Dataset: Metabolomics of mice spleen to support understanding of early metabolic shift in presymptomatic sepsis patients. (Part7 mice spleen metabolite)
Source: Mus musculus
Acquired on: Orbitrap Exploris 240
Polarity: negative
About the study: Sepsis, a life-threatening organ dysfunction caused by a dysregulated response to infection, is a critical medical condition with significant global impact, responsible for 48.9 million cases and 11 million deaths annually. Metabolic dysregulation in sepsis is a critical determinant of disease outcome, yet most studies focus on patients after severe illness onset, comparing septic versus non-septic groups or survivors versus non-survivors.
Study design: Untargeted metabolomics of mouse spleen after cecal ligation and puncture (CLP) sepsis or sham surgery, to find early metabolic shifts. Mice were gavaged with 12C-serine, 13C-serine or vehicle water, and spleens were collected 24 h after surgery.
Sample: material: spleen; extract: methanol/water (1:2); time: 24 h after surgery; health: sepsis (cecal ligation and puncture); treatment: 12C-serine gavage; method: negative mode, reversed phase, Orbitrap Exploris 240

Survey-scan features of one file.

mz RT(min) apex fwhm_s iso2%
552.166 5.89 1.3e5 2 -
299.123 5.89 7.9e4 3 -
359.005 5.89 6.4e4 2 -
324.133 5.89 6.1e4 2 -
333.060 5.89 5.7e4 3 -
420.210 5.90 4.0e5 3 -
357.214 5.90 2.1e5 3 -
356.000 5.90 1.9e5 3 -
322.020 5.90 1.8e5 3 -
403.220 5.90 1.3e5 2 -
357.997 5.90 1.2e5 3 -
338.149 5.90 8.3e4 4 -
357.007 5.90 8.1e4 3 -
846.376 5.90 8.0e4 3 -
413.241 5.90 7.7e4 2 -
416.165 5.90 6.8e4 5 -
279.084 5.91 4.4e5 3 -
326.830 5.91 1.2e5 7 -
331.178 5.91 1.1e5 3 -
391.199 5.91 8.5e4 3 -
298.177 5.91 7.4e4 3 -
207.919 5.91 5.9e4 7 -
215.869 5.92 3.1e5 5 -
136.910 5.92 2.8e5 16 -
125.873 5.92 2.8e5 5 -
137.899 5.92 2.0e5 5 -
430.181 5.92 2.0e5 3 -
217.866 5.92 1.9e5 5 -
229.874 5.92 1.9e5 6 -
352.164 5.92 1.8e5 3 -
127.870 5.92 1.7e5 5 -
211.918 5.92 1.7e5 6 -
172.868 5.92 1.3e5 11 -
183.848 5.92 1.3e5 7 -
424.007 5.92 1.1e5 3 -
219.845 5.92 1.1e5 5 -
307.856 5.92 1.0e5 8 -
413.978 5.92 8.9e4 3 -
167.928 5.92 8.7e4 6 -
193.877 5.92 7.5e4 5 -
338.859 5.92 7.1e4 9 -
257.914 5.92 7.1e4 7 -
248.887 5.92 6.9e4 6 -
221.843 5.92 6.9e4 5 -
197.890 5.92 6.3e4 8 -
417.272 5.92 5.4e4 3 -
213.915 5.92 5.4e4 5 -
339.838 5.92 5.3e4 18 -
203.906 5.92 5.3e4 8 -
170.871 5.93 1.9e5 16 -
187.861 5.93 1.1e5 6 -
197.902 5.93 9.2e4 5 -
185.845 5.93 8.6e4 6 -
875.427 5.93 7.4e4 3 -
205.840 5.93 6.9e4 5 -
123.902 5.93 6.7e4 5 -
207.837 5.93 6.3e4 5 -
231.871 5.93 6.0e4 7 -
478.024 5.93 5.3e4 3 -
302.136 5.94 4.8e5 3 -
311.107 5.94 3.9e5 3 -
343.130 5.94 3.4e5 3 -
276.102 5.94 2.8e5 3 -
284.125 5.94 2.7e5 3 -
244.076 5.94 1.2e5 3 -
488.053 5.94 8.3e4 3 -
456.030 5.94 6.5e4 3 -
170.833 5.94 6.4e4 6 -
358.198 5.94 6.0e4 3 -
457.123 5.94 6.0e4 3 -
286.177 5.95 4.8e5 3 -
354.021 5.95 4.1e5 3 -
558.236 5.95 3.6e5 3 -
548.207 5.95 3.3e5 3 -
355.029 5.95 2.5e5 3 -
356.017 5.95 2.4e5 3 -
329.081 5.95 2.3e5 3 -
319.052 5.95 2.0e5 3 -
357.025 5.95 1.8e5 3 -
343.148 5.95 1.3e5 3 -
328.073 5.95 1.3e5 3 -
297.143 5.95 1.2e5 3 -
516.341 5.95 1.2e5 3 -
312.079 5.95 1.2e5 3 -
372.083 5.95 8.7e4 3 -
475.011 5.95 7.9e4 3 -
318.044 5.95 7.4e4 3 -
387.056 5.95 7.1e4 3 -
370.084 5.95 6.7e4 3 -
230.153 5.95 5.6e4 3 -
365.131 5.95 5.5e4 3 -
377.027 5.95 5.4e4 3 -
727.342 5.95 5.3e4 5 -
400.170 5.97 1.5e5 3 -
322.154 5.97 1.4e5 3 -
332.183 5.97 9.8e4 3 -
538.165 5.97 8.4e4 3 -
359.183 5.97 7.7e4 3 -
405.144 5.97 6.7e4 3 -
368.159 5.97 5.5e4 3 -
835.433 5.98 4.1e5 3 -
332.147 5.98 2.6e5 3 -
542.205 5.98 1.6e5 3 -
328.188 5.98 1.1e5 4 -
380.194 5.98 1.1e5 3 -
334.189 5.98 9.3e4 2 -
287.125 5.98 8.7e4 3 -
342.053 5.98 7.6e4 3 -
381.037 5.98 6.2e4 3 -
314.135 5.98 5.9e4 3 -
241.119 5.99 4.9e5 3 -
358.047 5.99 3.2e5 3 -
313.049 5.99 2.0e5 3 -
281.112 5.99 2.0e5 3 -
348.018 5.99 1.7e5 3 -
519.268 5.99 1.7e5 3 -
349.026 5.99 1.6e5 3 -
641.346 5.99 1.4e5 3 -
572.179 5.99 1.4e5 3 -
359.055 5.99 1.3e5 3 -
408.178 5.99 1.2e5 3 -
383.995 5.99 1.0e5 3 -
481.242 5.99 9.9e4 3 -
354.052 5.99 7.0e4 3 -
128.035 5.99 6.4e4 4 -
385.992 5.99 5.6e4 3 -
663.265 5.99 5.4e4 3 -
458.980 5.99 5.3e4 3 -
427.042 5.99 5.3e4 3 -
444.197 6.00 1.5e5 3 -
350.172 6.00 1.1e5 3 -
267.081 6.01 3.2e5 3 -
721.307 6.01 1.3e5 3 -
643.379 6.01 1.2e5 3 -
391.946 6.01 5.3e4 2 -
344.031 6.02 2.3e5 3 -
267.096 6.02 2.1e5 3 -
345.039 6.02 2.1e5 3 -
299.034 6.02 1.6e5 3 -
399.111 6.02 1.5e5 3 -
210.077 6.02 1.5e5 3 -
335.011 6.02 1.4e5 3 -
288.157 6.02 1.1e5 3 -
334.002 6.02 1.1e5 3 -
183.114 6.02 8.9e4 3 -
336.170 6.02 8.0e4 3 -
340.037 6.02 8.0e4 3 -
338.149 6.02 7.6e4 3 -
393.191 6.02 7.5e4 3 -
413.027 6.02 6.9e4 3 -
861.497 6.02 6.2e4 3 -
363.189 6.02 5.9e4 3 -
300.193 6.03 4.9e5 3 -
414.186 6.03 2.3e5 3 -
343.199 6.03 2.1e5 3 -
875.427 6.03 1.5e5 3 -
457.192 6.03 9.3e4 3 -
291.102 6.03 8.2e4 3 -
477.128 6.03 7.8e4 3 -
582.191 6.03 7.6e4 3 -
363.134 6.03 7.3e4 3 -
464.265 6.04 4.0e5 3 30
542.282 6.04 2.5e5 3 -
491.284 6.04 2.3e5 3 -
474.294 6.04 1.9e5 3 -
240.135 6.04 1.6e5 3 -
428.288 6.04 1.6e5 3 -
308.138 6.04 1.2e5 3 -
386.154 6.04 6.2e4 4 -
422.118 6.04 6.0e4 3 -
318.167 6.04 5.9e4 3 -
371.230 6.04 5.6e4 3 -
310.135 6.04 5.4e4 3 -
332.014 6.05 4.7e5 3 -
321.985 6.05 4.3e5 3 -
308.125 6.05 3.7e5 3 -
520.112 6.05 1.8e5 3 -
322.993 6.05 1.7e5 3 -
323.982 6.05 1.7e5 3 -
357.961 6.05 1.7e5 3 73
287.016 6.05 1.2e5 3 -
594.761 6.05 1.2e5 3 -
328.019 6.05 8.6e4 3 -
324.990 6.05 6.1e4 3 -
301.084 6.05 5.7e4 3 -
503.215 6.06 3.6e5 2 -
538.120 6.06 2.8e5 3 -
527.255 6.06 2.3e5 3 -
351.029 6.06 2.3e5 3 -
639.348 6.06 1.1e5 3 -
407.144 6.06 1.1e5 2 -
269.073 6.06 9.1e4 3 -
947.521 6.06 9.1e4 3 -
129.056 6.06 9.0e4 5 -
357.214 6.06 8.4e4 3 -
461.244 6.06 8.1e4 3 -
353.029 6.06 6.7e4 3 -
373.173 6.06 6.5e4 3 -
684.346 6.06 6.5e4 3 -
296.092 6.06 6.1e4 3 -
277.100 6.06 5.5e4 3 -
350.021 6.08 4.4e5 3 -
365.097 6.08 4.2e5 3 -
339.992 6.08 2.6e5 3 -
348.159 6.08 1.7e5 4 -
692.362 6.08 1.5e5 3 -
680.879 6.08 1.5e5 3 -
344.183 6.08 1.4e5 3 -
581.321 6.08 1.4e5 3 -
341.000 6.08 1.3e5 3 -
375.969 6.08 1.2e5 3 -
709.329 6.08 1.1e5 3 -
514.213 6.08 9.6e4 3 -
341.989 6.08 8.6e4 3 -
458.176 6.08 8.3e4 3 -
436.197 6.08 8.0e4 4 -
462.151 6.08 7.8e4 3 -
377.966 6.08 7.7e4 3 -
376.976 6.08 7.6e4 3 -
419.016 6.08 7.2e4 3 -
329.183 6.08 5.7e4 4 -
463.217 6.08 5.6e4 4 -
392.108 6.09 1.9e5 3 -
423.037 6.09 1.8e5 3 -
378.039 6.09 1.2e5 3 -
443.177 6.09 1.0e5 3 -
346.102 6.09 7.0e4 3 -
741.358 6.10 2.8e5 3 -
316.188 6.10 1.5e5 3 -
272.162 6.10 1.3e5 3 -
171.012 6.10 1.2e5 5 -
302.172 6.10 1.0e5 3 -
628.848 6.11 4.1e5 3 -
376.188 6.11 2.5e5 7 -
366.180 6.11 1.8e5 3 -
465.097 6.11 1.7e5 3 -
125.873 6.11 1.4e5 5 -
393.200 6.11 1.2e5 3 -
437.053 6.11 1.1e5 3 -
356.017 6.11 6.2e4 3 -
357.251 6.12 3.1e5 3 -
433.210 6.12 1.3e5 3 -
354.020 6.12 9.4e4 3 -
366.046 6.12 8.5e4 3 -
373.070 6.12 5.3e4 13 -
396.022 6.13 4.6e5 3 -
366.016 6.13 1.8e5 3 -
398.018 6.13 1.4e5 2 -
320.162 6.13 1.4e5 3 -
387.990 6.13 1.3e5 4 -
623.353 6.13 1.2e5 3 -
592.339 6.13 1.2e5 3 -
315.117 6.13 8.8e4 5 -
375.121 6.14 3.9e5 3 -
358.198 6.14 3.0e5 3 -
308.125 6.14 1.3e5 3 -
463.260 6.14 8.9e4 4 -
419.043 6.14 6.0e4 5 -
598.321 6.14 5.4e4 3 -
156.103 6.14 5.4e4 6 -
491.291 6.15 4.7e5 3 -
405.027 6.15 4.5e5 3 -
274.120 6.15 3.7e5 3 -
360.029 6.15 3.3e5 3 -
245.114 6.15 2.7e5 3 -
328.092 6.15 2.6e5 3 -
374.097 6.15 2.5e5 3 -
394.998 6.15 1.9e5 3 -
629.316 6.15 1.9e5 2 -
563.111 6.15 1.6e5 2 -
286.178 6.15 1.4e5 3 -
414.186 6.15 1.4e5 3 -
394.198 6.15 1.1e5 4 -
350.000 6.15 1.0e5 3 -
338.984 6.15 1.0e5 3 -
471.208 6.15 8.6e4 3 -
411.225 6.15 8.2e4 5 -
385.977 6.15 8.1e4 3 -
393.189 6.15 6.5e4 5 -
396.994 6.15 5.8e4 3 -
312.193 6.15 5.6e4 3 -
428.017 6.15 5.6e4 3 -
377.192 6.15 5.6e4 6 -
374.078 6.16 4.9e5 6 -
350.172 6.16 4.7e5 3 -
386.149 6.16 4.4e5 3 -
348.005 6.16 4.2e5 3 -
349.013 6.16 3.6e5 3 -
396.178 6.16 2.4e5 3 -
385.257 6.16 2.0e5 3 -
413.168 6.16 1.9e5 3 -
371.230 6.16 1.9e5 3 -
343.149 6.16 1.8e5 3 -
370.084 6.16 1.8e5 3 -
271.070 6.16 1.6e5 3 -
329.081 6.16 1.5e5 3 -
416.194 6.16 1.5e5 3 -
364.188 6.16 1.2e5 3 -
297.143 6.16 1.2e5 3 -
372.214 6.16 1.2e5 3 -
319.052 6.16 1.1e5 3 -
365.159 6.16 1.1e5 2 -
431.288 6.16 1.1e5 3 -
366.215 6.16 1.0e5 3 -
378.167 6.16 9.6e4 3 -
457.303 6.16 9.5e4 3 -
485.223 6.16 9.2e4 3 -
407.207 6.16 8.4e4 2 -
265.133 6.16 8.3e4 5 -
443.176 6.16 7.6e4 2 -
355.028 6.16 7.6e4 3 -
230.153 6.16 7.2e4 3 -
318.146 6.16 7.0e4 2 -
417.000 6.16 5.9e4 4 -
879.435 6.16 5.7e4 3 -
387.225 6.16 5.6e4 3 -
494.944 6.16 5.3e4 3 -
420.218 6.17 3.7e5 2 -
364.049 6.17 3.5e5 3 -
453.226 6.17 2.0e5 3 -
346.210 6.17 1.8e5 3 -
324.133 6.17 1.4e5 3 -
300.204 6.17 1.3e5 3 -
288.157 6.17 1.2e5 6 -
402.150 6.17 1.2e5 3 -
145.051 6.17 7.7e4 5 -
669.337 6.17 7.4e4 3 -
148.044 6.19 4.4e5 3 -
142.051 6.19 4.2e5 3 -
381.116 6.19 3.4e5 2 -
713.375 6.19 1.7e5 3 -
465.272 6.19 1.6e5 2 -
782.406 6.19 1.4e5 4 -
279.951 6.19 1.3e5 3 -
334.977 6.19 1.1e5 3 -
849.448 6.19 1.0e5 3 -
495.282 6.19 1.0e5 3 -
330.983 6.19 9.7e4 3 -
234.061 6.19 9.0e4 3 -
317.924 6.19 8.7e4 3 -
304.047 6.19 7.8e4 3 -
325.956 6.19 7.7e4 3 -
783.475 6.19 7.1e4 3 -
258.042 6.19 7.0e4 3 -
336.157 6.19 6.4e4 5 -
526.231 6.19 5.7e4 3 -
370.002 6.20 4.3e5 3 33
554.146 6.20 4.2e5 2 -
590.124 6.20 3.2e5 2 -
335.034 6.20 2.9e5 3 24
325.005 6.20 2.1e5 3 -
525.088 6.20 2.0e5 3 -
359.974 6.20 1.9e5 3 -
117.056 6.20 1.8e5 3 -
303.096 6.20 1.7e5 3 -
360.982 6.20 1.6e5 3 -
315.927 6.20 1.4e5 3 -
376.037 6.20 1.4e5 3 -
515.059 6.20 1.2e5 3 -
391.981 6.20 1.2e5 3 -
289.979 6.20 1.1e5 3 -
361.971 6.20 1.1e5 3 -
349.102 6.20 1.1e5 3 -
889.443 6.20 9.6e4 3 -
334.026 6.20 8.4e4 3 -
480.964 6.20 7.5e4 3 -
538.234 6.20 7.4e4 3 -
494.274 6.20 7.4e4 3 -
971.501 6.20 7.2e4 3 -
392.989 6.20 7.1e4 3 -
320.087 6.20 6.8e4 3 -
371.084 6.20 6.7e4 3 -
236.106 6.20 6.5e4 3 -
351.078 6.20 6.5e4 3 -
243.033 6.20 6.1e4 3 -
378.036 6.20 5.9e4 3 -
360.042 6.20 5.8e4 3 -
555.097 6.20 5.6e4 3 -
710.364 6.20 5.5e4 3 -
335.984 6.20 5.3e4 3 -
399.189 6.21 4.1e5 3 -
354.008 6.21 4.0e5 3 31
584.158 6.21 2.0e5 3 -
484.197 6.21 1.7e5 3 -
333.107 6.21 1.5e5 3 -
389.984 6.21 1.4e5 3 -
620.134 6.21 1.3e5 5 -
562.214 6.21 1.2e5 3 -
390.992 6.21 1.0e5 3 -
511.216 6.21 9.2e4 3 -
367.044 6.21 8.9e4 3 -
433.032 6.21 6.4e4 3 -
401.094 6.21 5.6e4 3 -
410.042 6.21 5.4e4 3 -
691.817 6.22 3.9e5 3 -
798.917 6.22 3.3e5 3 -
259.130 6.22 2.1e5 3 -
129.056 6.22 1.9e5 3 -
514.214 6.22 1.9e5 3 -
386.155 6.22 1.9e5 3 -
